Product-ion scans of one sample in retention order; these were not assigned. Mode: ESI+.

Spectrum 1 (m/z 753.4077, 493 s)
productMz: [94.0631, 647.4325, 648.4171, 685.4354, 686.4328, 687.4516, 693.4361, 694.3534, 695.3411, 709.3839, 710.3830, 711.3843, 720.3816, 750.0056]
intensity: [46, 12, 10, 100, 24, 16, 11, 12, 9, 30, 30, 29, 13, 15]

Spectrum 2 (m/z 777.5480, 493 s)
productMz: [114.0900, 116.1084, 327.0802, 383.1399, 439.1974, 440.2063, 495.2616, 496.2710, 551.3240, 552.3301, 607.3817, 608.3997, 663.4546, 664.4738]
intensity: [37, 26, 17, 18, 45, 31, 100, 46, 56, 43, 26, 24, 22, 20]

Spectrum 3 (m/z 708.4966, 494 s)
productMz: [383.1432, 400.2375, 439.1947, 440.2122, 495.2677, 496.2716, 551.3268, 553.3314, 607.3920, 608.3899, 634.7924, 663.4437, 690.7090, 701.4162]
intensity: [47, 34, 69, 56, 95, 59, 100, 43, 52, 41, 34, 41, 35, 34]

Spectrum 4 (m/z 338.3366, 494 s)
productMz: [93.0692, 100.0776, 107.0842, 109.1003, 111.0821, 111.1155, 121.1013, 123.1150, 125.0944, 128.1072, 135.1169, 149.1330, 296.3301, 322.3264]
intensity: [50, 56, 100, 89, 39, 40, 87, 38, 66, 42, 61, 39, 63, 48]

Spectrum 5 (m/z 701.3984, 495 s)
productMz: [147.0648, 223.0667, 268.0028, 285.0054, 299.0690, 355.0673, 356.0721, 360.0250, 429.0626, 645.3613, 698.6731, 698.9749, 699.2309, 701.3998]
intensity: [44, 42, 41, 65, 97, 100, 61, 37, 38, 55, 41, 66, 42, 59]

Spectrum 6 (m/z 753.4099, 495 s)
productMz: [94.0650, 333.0560, 647.4037, 685.4304, 686.4341, 687.4289, 691.4250, 692.4014, 695.3459, 709.3858, 710.3887, 711.3806, 712.3824, 751.4903]
intensity: [48, 15, 16, 100, 49, 18, 25, 18, 15, 47, 35, 94, 33, 14]

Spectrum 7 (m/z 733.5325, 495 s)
productMz: [262.1375, 419.4286, 551.3207, 552.1926, 647.4227, 648.4255, 649.4355, 664.3274, 689.4549, 691.4102, 692.9265, 720.3747, 731.5241, 733.5421]
intensity: [13, 13, 14, 16, 62, 26, 21, 13, 18, 14, 18, 14, 15, 100]

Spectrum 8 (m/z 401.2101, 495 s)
productMz: [147.1161, 161.1259, 172.1208, 189.1183, 224.0161, 228.0739, 248.1342, 263.0614, 280.0714, 291.0746, 318.1307, 324.6517, 325.1448, 383.2166]
intensity: [100, 44, 41, 37, 43, 43, 44, 41, 39, 50, 46, 36, 56, 36]

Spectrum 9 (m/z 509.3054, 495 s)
productMz: [95.0823, 120.8424, 212.0119, 252.1732, 254.1557, 276.1711, 279.7750, 337.8205, 363.7812, 382.2471, 421.2322, 472.7996, 506.3365, 507.3362]
intensity: [55, 48, 63, 49, 54, 48, 57, 54, 49, 52, 59, 70, 100, 74]

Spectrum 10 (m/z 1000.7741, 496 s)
productMz: [439.2028, 440.2046, 495.2663, 496.2703, 497.2721, 551.3281, 552.3315, 553.3303, 607.3904, 608.3937, 609.3917, 663.4540, 664.4573, 665.4595]
intensity: [25, 7, 100, 30, 7, 60, 27, 6, 74, 36, 8, 65, 30, 6]

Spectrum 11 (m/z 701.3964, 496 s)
productMz: [182.2165, 223.0676, 224.0591, 226.0406, 250.9643, 265.0091, 266.9809, 281.0529, 341.0209, 355.0681, 359.0296, 394.3231, 699.6473, 701.3961]
intensity: [48, 96, 48, 50, 59, 50, 49, 100, 94, 66, 81, 48, 49, 83]

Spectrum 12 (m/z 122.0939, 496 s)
productMz: [105.9092, 106.0622, 107.0734, 108.0751, 120.0801, 122.0948]
intensity: [38, 87, 100, 39, 24, 29]

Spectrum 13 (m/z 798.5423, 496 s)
productMz: [123.0868, 133.0806, 134.0940, 136.1110, 136.1476, 137.1080, 138.0900, 440.2190, 466.3218, 495.2671, 685.4285, 686.4085, 795.5403, 796.5701]
intensity: [7, 10, 15, 100, 7, 48, 9, 10, 8, 10, 9, 7, 10, 11]

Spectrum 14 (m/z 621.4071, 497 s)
productMz: [108.0771, 122.0973, 195.0937, 197.1201, 273.1630, 334.2270, 411.1666, 440.8727, 452.8047, 498.2794, 498.4927, 597.8416, 619.3865, 621.4145]
intensity: [22, 33, 24, 24, 24, 23, 24, 26, 24, 22, 24, 22, 32, 100]

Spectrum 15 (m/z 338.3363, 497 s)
productMz: [95.0852, 97.0633, 97.0986, 102.0919, 107.0844, 109.1001, 111.0806, 121.1007, 135.1158, 139.1103, 142.1579, 149.1319, 153.1232, 254.2853]
intensity: [58, 89, 53, 32, 44, 100, 37, 54, 93, 36, 47, 43, 32, 37]

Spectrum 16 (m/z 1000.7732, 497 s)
productMz: [439.2014, 440.2033, 495.2630, 496.2667, 497.2679, 551.3249, 552.3289, 553.3306, 607.3893, 608.3909, 609.3956, 663.4496, 664.4568, 665.4572]
intensity: [27, 9, 100, 35, 7, 78, 25, 9, 59, 26, 7, 63, 28, 11]

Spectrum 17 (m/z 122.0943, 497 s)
productMz: [106.0657, 107.0699, 108.0748]
intensity: [100, 38, 27]

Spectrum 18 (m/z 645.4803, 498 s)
productMz: [122.0706, 211.0909, 256.0977, 328.3102, 347.1795, 390.2496, 457.1806, 520.2501, 572.3676, 603.4080, 638.7293, 641.9276, 643.4795, 645.4838]
intensity: [12, 10, 10, 12, 11, 11, 9, 9, 10, 11, 11, 9, 11, 100]

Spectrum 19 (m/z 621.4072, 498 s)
productMz: [121.1005, 136.1136, 184.1151, 199.0665, 255.1684, 287.1736, 311.2872, 319.1533, 329.1980, 338.3395, 405.3902, 551.3408, 618.4243, 619.4023]
intensity: [70, 86, 80, 100, 81, 66, 61, 62, 67, 61, 69, 70, 81, 69]

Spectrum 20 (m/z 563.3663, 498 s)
productMz: [97.1015, 354.6702, 404.3089, 497.8427, 511.8266, 512.8043, 513.7963, 517.3214, 560.3769, 561.3569, 561.3780, 561.3904, 561.5051, 563.3743]
intensity: [18, 16, 19, 15, 19, 15, 22, 20, 25, 50, 44, 55, 17, 100]

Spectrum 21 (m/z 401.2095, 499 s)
productMz: [106.0296, 114.8572, 178.0855, 191.1403, 211.1454, 226.0156, 233.0537, 258.0598, 262.0492, 266.0341, 278.0820, 325.6535, 345.6564, 353.6619]
intensity: [58, 54, 59, 58, 64, 53, 54, 62, 71, 68, 100, 59, 53, 56]

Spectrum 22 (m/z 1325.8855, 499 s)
productMz: [439.1967, 495.2599, 496.2608, 497.2649, 551.3265, 552.3245, 553.3364, 607.3874, 608.3925, 609.3944, 663.4479, 664.4520, 665.4575, 666.4819]
intensity: [12, 68, 30, 9, 95, 38, 14, 89, 52, 15, 100, 73, 22, 9]

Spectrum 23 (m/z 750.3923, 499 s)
productMz: [282.2497, 489.1632, 632.4257, 637.2922, 685.4340, 686.4382, 693.3362, 694.3449, 695.3439, 696.3395, 709.3742, 710.3719, 711.3826, 712.3672]
intensity: [12, 13, 14, 15, 79, 38, 20, 19, 30, 14, 100, 40, 47, 26]

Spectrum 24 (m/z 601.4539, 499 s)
productMz: [151.1459, 217.1894, 243.9871, 328.1614, 329.1733, 366.6745, 382.8140, 433.3264, 517.3703, 541.3190, 581.2963, 581.7235, 598.9149, 599.3728]
intensity: [51, 60, 48, 100, 64, 59, 45, 51, 58, 43, 52, 57, 64, 77]

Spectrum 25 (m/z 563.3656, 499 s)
productMz: [95.0859, 109.0971, 179.1016, 338.0900, 367.7081, 452.9932, 491.3525, 521.3466, 523.3682, 550.4102, 560.8586, 561.3345, 561.3879, 563.3726]
intensity: [21, 15, 15, 19, 16, 19, 16, 14, 22, 16, 19, 17, 28, 100]

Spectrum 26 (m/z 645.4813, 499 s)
productMz: [91.0632, 153.0089, 312.3234, 313.1929, 325.2406, 331.1686, 441.2552, 494.4458, 535.4860, 576.1347, 624.2086, 642.9657, 643.4503, 645.4850]
intensity: [27, 25, 25, 21, 28, 31, 22, 22, 22, 23, 23, 23, 22, 100]

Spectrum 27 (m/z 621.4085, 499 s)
productMz: [164.1433, 240.9524, 242.9563, 371.3045, 562.1556, 579.6851, 580.3561, 582.4918, 597.3620, 618.3743, 619.4210, 619.4399, 619.8749, 621.4152]
intensity: [14, 14, 13, 13, 12, 12, 12, 11, 15, 16, 18, 25, 14, 100]

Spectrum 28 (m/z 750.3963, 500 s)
productMz: [495.2706, 631.4175, 647.4198, 648.4310, 653.3134, 685.4321, 686.4326, 691.9070, 693.3405, 695.3392, 709.3787, 710.3800, 711.3786, 712.3762]
intensity: [17, 15, 14, 16, 18, 100, 38, 19, 23, 20, 87, 43, 53, 44]

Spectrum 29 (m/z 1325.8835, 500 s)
productMz: [426.4109, 439.1984, 452.4181, 495.2624, 496.2620, 499.8610, 551.3272, 552.3288, 607.3915, 608.3870, 609.3948, 663.4470, 664.4597, 665.4417]
intensity: [8, 19, 7, 80, 25, 8, 85, 37, 82, 27, 12, 100, 45, 13]

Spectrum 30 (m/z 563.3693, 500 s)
productMz: [169.0970, 231.0742, 279.0791, 289.0995, 414.4776, 464.1868, 480.7650, 481.2714, 518.3089, 561.3564, 561.3965, 561.4490, 561.8170, 563.3718]
intensity: [8, 9, 11, 8, 10, 13, 10, 8, 9, 13, 34, 10, 13, 100]

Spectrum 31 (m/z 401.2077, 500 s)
productMz: [135.0753, 182.0924, 191.1467, 205.7578, 210.0338, 222.0168, 224.0083, 225.0685, 248.0272, 248.0805, 263.0613, 278.0736, 353.1833, 367.1136]
intensity: [41, 44, 100, 46, 60, 45, 47, 46, 43, 44, 50, 76, 44, 42]

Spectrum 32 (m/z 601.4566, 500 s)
productMz: [95.0861, 140.0994, 219.1685, 273.1622, 307.9181, 322.1830, 329.1750, 381.2625, 383.1030, 559.9691, 597.8400, 598.8837, 599.8565, 601.4592]
intensity: [19, 21, 24, 21, 25, 26, 27, 20, 19, 24, 21, 19, 26, 100]

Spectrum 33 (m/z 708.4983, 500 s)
productMz: [383.1319, 439.2029, 485.5557, 495.2654, 551.3386, 552.3325, 606.4164, 608.3911, 647.4211, 663.4495, 687.4536, 688.4734, 705.5301, 706.8027]
intensity: [60, 81, 48, 91, 67, 56, 47, 63, 47, 100, 61, 61, 69, 71]

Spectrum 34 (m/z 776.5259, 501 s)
productMz: [110.0724, 114.0930, 328.2598, 439.2045, 440.2011, 495.2654, 496.2688, 551.3269, 552.3338, 553.3261, 607.3870, 607.3966, 608.4010, 745.4537]
intensity: [28, 53, 29, 64, 27, 97, 61, 100, 62, 33, 53, 64, 26, 25]

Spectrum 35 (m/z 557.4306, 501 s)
productMz: [121.1005, 123.1196, 277.1605, 333.8114, 473.3442, 474.3364, 482.0620, 504.3210, 513.3318, 547.7249, 554.3782, 555.4238, 555.4567, 557.4318]
intensity: [17, 13, 13, 14, 16, 18, 12, 11, 18, 17, 15, 17, 24, 100]

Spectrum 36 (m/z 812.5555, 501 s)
productMz: [132.0790, 147.0898, 148.0843, 148.1133, 149.1020, 150.1265, 151.1245, 152.1379, 348.8394, 422.0898, 475.3990, 495.2614, 685.4559, 809.5337]
intensity: [9, 9, 18, 35, 22, 100, 25, 14, 9, 9, 9, 11, 9, 11]

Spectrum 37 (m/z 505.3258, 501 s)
productMz: [135.1124, 161.1357, 175.8591, 177.1707, 201.9611, 234.9662, 251.0456, 307.1102, 363.1658, 381.2197, 388.3411, 391.1861, 503.3338, 505.3334]
intensity: [11, 15, 17, 15, 15, 11, 12, 12, 14, 11, 14, 18, 12, 100]

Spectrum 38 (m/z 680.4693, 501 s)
productMz: [307.1087, 327.0788, 383.1398, 384.1441, 439.2008, 440.2015, 495.2650, 496.2684, 497.2701, 551.3264, 552.3307, 607.3881, 608.3873, 663.4531]
intensity: [8, 15, 45, 16, 100, 30, 96, 39, 8, 70, 19, 41, 16, 13]

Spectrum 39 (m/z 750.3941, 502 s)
productMz: [331.1658, 361.8434, 520.3186, 551.3374, 662.4603, 685.4288, 686.4329, 687.4292, 694.3608, 695.3488, 709.3792, 710.3794, 711.3732, 712.3697]
intensity: [11, 11, 13, 14, 11, 100, 36, 12, 13, 18, 92, 47, 96, 18]

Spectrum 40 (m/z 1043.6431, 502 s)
productMz: [385.2925, 647.4207, 648.4265, 662.4334, 691.4112, 691.9119, 692.4125, 692.9138, 693.4109, 693.9113, 700.9119, 701.4055, 719.3749, 720.3732]
intensity: [20, 22, 25, 19, 100, 95, 77, 40, 16, 17, 15, 17, 13, 17]

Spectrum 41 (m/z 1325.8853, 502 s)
productMz: [383.1366, 439.2080, 440.1969, 495.2625, 496.2659, 551.3267, 552.3299, 553.3209, 607.3893, 608.3882, 609.3995, 663.4539, 664.4531, 665.4561]
intensity: [16, 22, 14, 82, 37, 68, 60, 14, 83, 53, 15, 100, 46, 20]

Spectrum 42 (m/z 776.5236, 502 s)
productMz: [109.0760, 118.0852, 251.0339, 383.1365, 439.1994, 440.2119, 495.2675, 496.2671, 551.3265, 552.3331, 607.3869, 608.3990, 663.4593, 773.5034]
intensity: [60, 34, 33, 100, 99, 33, 99, 66, 64, 77, 41, 75, 31, 44]

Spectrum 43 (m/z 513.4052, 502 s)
productMz: [157.0787, 185.1240, 193.8554, 204.1793, 217.0434, 239.1156, 242.1909, 284.8042, 289.2892, 361.2833, 361.9495, 465.0753, 497.5056, 513.4085]
intensity: [11, 10, 12, 11, 12, 13, 10, 11, 13, 15, 10, 10, 10, 100]

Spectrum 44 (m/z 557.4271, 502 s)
productMz: [147.1115, 174.0925, 270.2785, 273.1690, 288.1529, 302.1824, 391.8047, 445.3214, 484.3682, 519.2386, 554.8661, 555.4337, 555.4993, 557.4327]
intensity: [32, 33, 33, 38, 26, 31, 46, 29, 35, 29, 29, 50, 26, 100]

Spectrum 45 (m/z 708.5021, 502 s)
productMz: [340.7090, 359.1791, 383.1398, 439.2115, 440.1999, 495.2674, 551.3267, 552.3306, 647.4102, 665.4655, 687.4694, 690.2381, 705.4742, 706.4731]
intensity: [28, 22, 37, 62, 24, 100, 60, 38, 43, 23, 30, 22, 31, 24]

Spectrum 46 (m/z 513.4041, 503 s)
productMz: [53.9560, 161.1305, 185.1264, 208.8814, 222.8582, 281.8694, 289.7799, 379.7907, 400.1373, 408.7955, 429.3007, 440.4033, 475.2685, 513.4085]
intensity: [32, 30, 33, 34, 40, 31, 25, 26, 35, 28, 26, 31, 34, 100]

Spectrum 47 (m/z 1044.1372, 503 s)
productMz: [382.2579, 591.3509, 647.4195, 648.4246, 662.4377, 664.3075, 691.4124, 691.9147, 692.4099, 692.9141, 693.4020, 720.3779, 722.3685, 724.3670]
intensity: [20, 24, 22, 25, 20, 21, 100, 84, 80, 78, 23, 28, 21, 19]

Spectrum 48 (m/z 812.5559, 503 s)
productMz: [109.9367, 121.0908, 130.0657, 136.1086, 147.0901, 148.1115, 150.1263, 151.1251, 151.1485, 152.1253, 208.1141, 383.1573, 670.9472, 686.4250]
intensity: [9, 8, 11, 9, 15, 20, 100, 41, 9, 9, 10, 9, 9, 9]

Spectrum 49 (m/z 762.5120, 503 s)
productMz: [93.0590, 102.0909, 196.1286, 439.2039, 440.2086, 495.2702, 496.2667, 551.3246, 607.3770, 608.3912, 663.4629, 741.8167, 759.4940, 760.5001]
intensity: [31, 32, 30, 100, 96, 76, 38, 45, 63, 34, 60, 39, 43, 41]

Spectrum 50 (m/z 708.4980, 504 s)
productMz: [383.1278, 495.2582, 496.2737, 496.8481, 551.3170, 551.3466, 552.3267, 607.3843, 608.3843, 647.4169, 662.4572, 663.4409, 705.4830, 706.4916]
intensity: [65, 100, 97, 42, 59, 88, 55, 45, 50, 64, 53, 58, 53, 75]

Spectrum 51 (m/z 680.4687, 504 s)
productMz: [307.1076, 327.0757, 383.1373, 384.1431, 439.2000, 440.2039, 495.2631, 496.2656, 551.3259, 552.3296, 607.3887, 608.3903, 663.4485, 664.4579]
intensity: [7, 11, 36, 11, 52, 21, 100, 25, 73, 28, 46, 19, 16, 9]

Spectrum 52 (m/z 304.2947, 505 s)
productMz: [56.9557, 91.0562, 92.0517, 148.0736, 160.0836, 164.0541, 212.2350, 216.1758, 221.1143, 230.2667, 248.1648, 272.2120, 302.1679, 304.2957]
intensity: [35, 44, 38, 28, 36, 30, 100, 23, 36, 28, 40, 36, 30, 39]

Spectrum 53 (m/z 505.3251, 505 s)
productMz: [105.0706, 123.1151, 180.1367, 257.2230, 346.2267, 387.2470, 410.2251, 436.9055, 465.3834, 481.4279, 492.3725, 502.3510, 503.3114, 503.4301]
intensity: [89, 89, 87, 81, 81, 96, 89, 81, 85, 81, 100, 83, 94, 83]

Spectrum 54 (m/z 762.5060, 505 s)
productMz: [102.1285, 383.1369, 439.1977, 495.2621, 496.2599, 551.3226, 552.3250, 607.3858, 663.4385, 699.4445, 709.3419, 730.0237, 760.4878, 760.5002]
intensity: [56, 33, 34, 40, 58, 100, 52, 65, 30, 23, 26, 24, 22, 32]

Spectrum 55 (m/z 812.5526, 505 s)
productMz: [79.0612, 106.0707, 106.0850, 110.1015, 127.9069, 134.0823, 148.1103, 150.1261, 151.0016, 151.1253, 151.1704, 152.1044, 808.5615, 809.5096]
intensity: [12, 11, 12, 10, 11, 10, 26, 100, 12, 30, 11, 14, 15, 10]

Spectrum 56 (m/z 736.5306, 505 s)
productMz: [147.1232, 227.0733, 342.2237, 404.2164, 409.2702, 439.2175, 479.2244, 495.2592, 551.3242, 647.4026, 647.4106, 648.4172, 722.3766, 733.5398]
intensity: [48, 61, 47, 47, 46, 58, 65, 100, 65, 76, 75, 83, 64, 69]

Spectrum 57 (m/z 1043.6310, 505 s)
productMz: [381.3282, 383.2617, 383.2934, 463.2561, 647.4214, 648.4397, 685.4029, 691.4099, 691.9154, 692.4116, 692.9070, 693.4154, 694.3949, 721.3661]
intensity: [20, 22, 30, 16, 46, 16, 18, 100, 80, 38, 31, 38, 17, 22]

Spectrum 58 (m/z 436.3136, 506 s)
productMz: [163.1405, 256.8948, 261.2903, 350.2066, 364.2297, 365.2679, 378.2365, 380.2621, 381.2612, 406.2714, 407.2899, 420.2844, 421.2924, 436.3172]
intensity: [3, 3, 3, 4, 4, 3, 5, 9, 11, 7, 4, 10, 7, 100]

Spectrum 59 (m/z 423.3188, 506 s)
productMz: [148.9617, 193.0055, 232.1800, 278.0735, 291.0808, 324.6530, 344.6699, 350.2669, 351.2320, 352.6816, 361.2000, 392.2623, 407.2916, 408.3024]
intensity: [32, 31, 32, 40, 67, 30, 31, 47, 53, 37, 31, 51, 100, 47]

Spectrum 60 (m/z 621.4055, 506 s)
productMz: [122.0939, 133.1025, 147.0873, 150.1324, 171.1115, 193.1881, 204.1053, 440.1909, 455.3867, 581.3740, 603.5430, 618.4272, 619.3984, 621.4106]
intensity: [14, 15, 19, 19, 20, 15, 16, 14, 19, 16, 15, 14, 25, 100]

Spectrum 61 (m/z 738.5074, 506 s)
productMz: [127.8666, 279.1291, 307.1016, 409.2348, 439.1914, 495.2660, 496.2657, 496.2827, 551.3190, 607.4415, 608.3885, 685.4327, 735.5479, 738.5005]
intensity: [40, 42, 77, 39, 57, 85, 47, 52, 97, 39, 57, 61, 40, 100]

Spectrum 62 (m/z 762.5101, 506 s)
productMz: [100.0759, 383.1422, 415.0453, 439.1908, 495.2660, 496.2654, 506.6796, 545.3660, 551.3265, 552.3299, 607.3802, 663.4350, 663.4598, 692.0851]
intensity: [28, 65, 44, 52, 84, 48, 36, 29, 100, 32, 39, 32, 42, 29]

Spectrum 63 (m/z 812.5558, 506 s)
productMz: [100.8720, 120.0730, 131.8951, 147.0896, 148.1118, 149.1091, 150.1276, 151.1237, 403.2413, 685.4360, 686.4432, 772.0051, 809.5307, 810.5706]
intensity: [10, 10, 10, 22, 35, 12, 100, 33, 10, 12, 16, 13, 14, 10]

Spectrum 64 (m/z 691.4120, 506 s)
productMz: [101.0620, 205.0903, 371.2480, 389.2911, 439.1975, 577.2881, 621.4484, 626.4449, 663.4522, 677.3615, 687.4348, 688.2314, 688.4392, 689.4488]
intensity: [12, 17, 14, 12, 12, 15, 13, 13, 15, 12, 75, 14, 100, 60]

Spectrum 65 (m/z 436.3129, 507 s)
productMz: [129.0692, 146.0393, 149.1028, 196.1013, 259.1011, 324.1866, 351.2979, 364.2272, 380.2573, 381.2675, 406.2714, 419.7141, 420.2906, 422.3033]
intensity: [36, 35, 40, 34, 43, 43, 37, 38, 78, 58, 46, 35, 100, 46]

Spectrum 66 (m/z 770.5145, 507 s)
productMz: [70.0130, 108.0803, 109.0765, 115.0732, 116.0789, 409.2595, 438.2893, 439.2019, 495.2592, 551.3298, 607.3961, 608.4190, 685.4276, 686.4283]
intensity: [7, 100, 13, 6, 6, 6, 6, 6, 9, 10, 7, 6, 12, 7]

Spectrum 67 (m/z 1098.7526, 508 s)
productMz: [306.7881, 307.0427, 307.8000, 433.3497, 436.3173, 437.3249, 438.3377, 439.1940, 439.3160, 441.3181, 510.3698, 685.4143, 685.4302, 685.4484]
intensity: [6, 6, 5, 8, 100, 22, 7, 5, 6, 10, 5, 6, 7, 9]

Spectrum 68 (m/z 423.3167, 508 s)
productMz: [121.0636, 217.1492, 289.2321, 310.1810, 314.1706, 341.2056, 352.6749, 354.1988, 355.1772, 379.2470, 391.2489, 392.2571, 407.2907, 423.3151]
intensity: [28, 27, 29, 44, 27, 27, 29, 28, 31, 28, 31, 39, 100, 60]

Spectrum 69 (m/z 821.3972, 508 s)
productMz: [98.0376, 145.0764, 158.0950, 159.0974, 161.1060, 162.1256, 163.1313, 439.1982, 490.0185, 493.7708, 495.2629, 685.4313, 686.4374, 818.5104]
intensity: [11, 12, 85, 16, 57, 40, 16, 12, 13, 11, 15, 100, 21, 11]

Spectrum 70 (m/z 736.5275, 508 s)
productMz: [173.1355, 439.2072, 495.2663, 535.2919, 551.3417, 568.3474, 607.3933, 647.4014, 656.4276, 720.3514, 722.3668, 723.4371, 734.5739, 734.9454]
intensity: [64, 95, 83, 85, 100, 65, 67, 74, 71, 65, 81, 71, 65, 65]

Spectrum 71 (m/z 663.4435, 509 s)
productMz: [251.0488, 307.1066, 327.0770, 383.1395, 384.1439, 439.2011, 440.2036, 495.2646, 496.2668, 497.2692, 551.3270, 552.3284, 607.3895, 608.3943]
intensity: [7, 7, 30, 50, 11, 63, 20, 100, 26, 7, 51, 23, 12, 6]

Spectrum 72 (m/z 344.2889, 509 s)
productMz: [174.0882, 202.1221, 230.1540, 232.1641, 244.1719, 245.1756, 258.1852, 288.2239, 312.2301, 314.2440, 315.2521, 328.2628, 329.2668, 330.2709]
intensity: [5, 5, 12, 4, 9, 8, 6, 7, 4, 13, 6, 100, 37, 13]

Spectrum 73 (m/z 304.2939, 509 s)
productMz: [91.0499, 92.0596, 103.0567, 120.0822, 130.9528, 143.0885, 181.1110, 185.1187, 212.2427, 213.2325, 257.1184, 276.1380, 288.1936, 302.2380]
intensity: [41, 27, 25, 31, 28, 30, 35, 23, 100, 32, 32, 32, 30, 22]

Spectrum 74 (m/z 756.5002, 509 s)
productMz: [94.0650, 289.1067, 384.9211, 495.2502, 614.7587, 668.3579, 678.4504, 685.4381, 686.4473, 687.4455, 711.3732, 712.3878, 714.3929, 752.4817]
intensity: [100, 20, 22, 40, 24, 20, 20, 44, 45, 22, 30, 57, 21, 26]

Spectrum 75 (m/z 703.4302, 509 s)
productMz: [115.0731, 158.1583, 183.2144, 219.1629, 233.1700, 387.2403, 460.3147, 495.2633, 496.2903, 584.3833, 607.3987, 674.1387, 685.4302, 701.3876]
intensity: [75, 86, 72, 75, 81, 94, 72, 92, 72, 75, 91, 100, 80, 94]

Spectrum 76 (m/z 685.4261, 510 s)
productMz: [384.1356, 440.1975, 441.1918, 495.2676, 496.2672, 497.2758, 527.5797, 552.3227, 665.4629, 682.4562, 683.4385, 683.8873, 685.4326]
intensity: [1, 1, 1, 1, 1, 1, 1, 1, 1, 1, 1, 1, 100]

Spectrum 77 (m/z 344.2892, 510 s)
productMz: [174.0900, 202.1231, 217.1493, 230.1535, 231.1575, 258.1829, 301.2351, 314.2434, 315.2496, 319.2122, 328.2617, 329.2684, 330.2730, 344.2927]
intensity: [4, 4, 2, 6, 3, 2, 3, 7, 8, 2, 56, 25, 6, 100]

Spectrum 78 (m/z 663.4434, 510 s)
productMz: [251.0456, 327.0781, 328.0811, 383.1388, 384.1427, 439.2005, 440.2044, 495.2633, 496.2643, 497.2712, 551.3245, 552.3261, 608.3875, 661.4636]
intensity: [10, 33, 9, 58, 13, 64, 25, 100, 31, 14, 36, 32, 13, 9]

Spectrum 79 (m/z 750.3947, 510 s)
productMz: [441.2909, 653.2945, 653.3284, 654.3160, 685.4332, 686.4342, 693.3393, 694.3387, 695.3386, 695.3472, 709.3773, 710.3789, 711.3751, 712.3751]
intensity: [5, 7, 6, 5, 9, 5, 16, 11, 5, 9, 100, 39, 38, 19]

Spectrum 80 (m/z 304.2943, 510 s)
productMz: [84.0232, 91.0480, 93.0589, 159.0628, 166.0871, 173.0825, 204.1674, 212.2344, 235.2741, 248.1773, 249.1252, 258.1239, 302.2418, 302.2856]
intensity: [32, 32, 25, 22, 26, 26, 24, 100, 27, 26, 24, 23, 24, 23]

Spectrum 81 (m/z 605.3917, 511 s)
productMz: [137.1302, 331.2013, 363.1425, 383.1422, 433.2549, 448.2949, 496.2656, 540.8794, 545.3997, 546.3752, 571.3864, 602.4600, 603.4058, 603.4423]
intensity: [78, 56, 53, 51, 66, 51, 60, 51, 100, 89, 53, 71, 74, 61]

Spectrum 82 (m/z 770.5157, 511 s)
productMz: [107.9877, 108.0807, 109.0754, 173.1218, 343.8235, 417.0073, 439.2281, 495.2501, 556.6432, 597.9072, 629.3764, 685.4263, 767.4910, 768.7055]
intensity: [18, 100, 49, 19, 19, 20, 19, 18, 19, 19, 20, 20, 20, 18]

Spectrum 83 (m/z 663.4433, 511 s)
productMz: [307.1101, 327.0768, 328.0788, 383.1387, 384.1445, 439.2000, 440.2061, 495.2644, 496.2633, 551.3242, 552.3325, 553.3175, 607.3857, 661.4544]
intensity: [16, 32, 11, 56, 20, 71, 35, 100, 35, 51, 32, 13, 34, 17]

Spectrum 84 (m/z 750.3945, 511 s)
productMz: [637.2559, 654.3014, 686.4376, 693.3464, 694.3521, 695.3422, 696.3387, 709.3799, 710.3806, 711.3718, 712.3798, 713.3748, 713.7043, 747.8516]
intensity: [5, 5, 6, 34, 23, 7, 6, 100, 71, 56, 20, 9, 5, 5]

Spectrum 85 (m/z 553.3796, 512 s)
productMz: [111.1148, 196.7814, 199.0945, 225.0444, 248.2716, 263.0819, 334.7500, 355.0749, 494.3136, 529.4241, 550.6266, 551.3603, 551.6331, 553.3824]
intensity: [6, 8, 7, 7, 10, 7, 7, 7, 7, 7, 9, 19, 11, 100]

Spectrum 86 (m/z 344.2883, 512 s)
productMz: [95.0840, 107.9589, 123.1129, 174.0030, 189.1151, 199.1029, 230.1505, 270.1799, 328.2603, 328.2920, 328.3425, 329.2631, 333.9602, 344.2921]
intensity: [22, 18, 19, 18, 21, 25, 22, 18, 90, 21, 20, 23, 20, 100]

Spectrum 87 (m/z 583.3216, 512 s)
productMz: [107.0879, 133.9787, 135.0868, 173.1350, 254.1804, 347.1571, 358.1118, 443.2147, 447.3391, 498.2882, 511.1646, 511.4076, 580.4166, 583.3278]
intensity: [18, 18, 18, 18, 21, 16, 19, 16, 18, 72, 18, 17, 19, 100]

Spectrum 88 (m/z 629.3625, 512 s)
productMz: [114.0800, 182.1890, 199.1031, 288.1558, 357.1633, 385.4046, 419.2196, 441.2060, 449.2861, 464.3280, 496.2626, 626.3912, 627.4028, 627.5302]
intensity: [57, 57, 64, 61, 68, 56, 57, 70, 61, 71, 57, 90, 100, 71]

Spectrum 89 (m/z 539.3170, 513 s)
productMz: [122.0995, 158.9655, 173.0779, 385.1545, 441.2177, 442.2138, 483.2569, 497.2791, 498.2776, 499.2807, 500.2672, 503.8082, 537.3341, 537.4066]
intensity: [4, 5, 5, 9, 28, 8, 4, 100, 33, 10, 4, 5, 5, 4]

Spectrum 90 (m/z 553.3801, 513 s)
productMz: [133.1027, 183.9400, 223.1501, 366.1045, 387.3816, 442.3699, 511.3686, 518.4686, 550.6302, 551.3120, 551.3569, 551.4610, 551.7067, 553.3883]
intensity: [6, 7, 8, 8, 7, 6, 8, 7, 12, 14, 22, 12, 8, 100]

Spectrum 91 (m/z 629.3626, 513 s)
productMz: [119.0832, 269.1413, 307.1149, 327.7739, 357.3525, 363.1730, 490.3976, 561.5163, 580.2531, 626.3346, 627.3445, 627.3666, 627.6160, 629.3708]
intensity: [7, 6, 8, 6, 6, 8, 6, 6, 8, 6, 6, 6, 6, 100]

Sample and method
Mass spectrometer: maXis
Study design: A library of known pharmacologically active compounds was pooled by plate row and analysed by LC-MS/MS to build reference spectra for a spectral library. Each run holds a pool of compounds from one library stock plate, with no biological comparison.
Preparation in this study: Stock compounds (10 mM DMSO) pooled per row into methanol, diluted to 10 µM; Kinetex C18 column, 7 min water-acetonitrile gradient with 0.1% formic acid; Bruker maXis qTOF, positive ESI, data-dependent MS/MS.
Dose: 10 µM
Extract: methanol
Run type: standard
Dataset: NIH Pharmacologically Active Library
Accession: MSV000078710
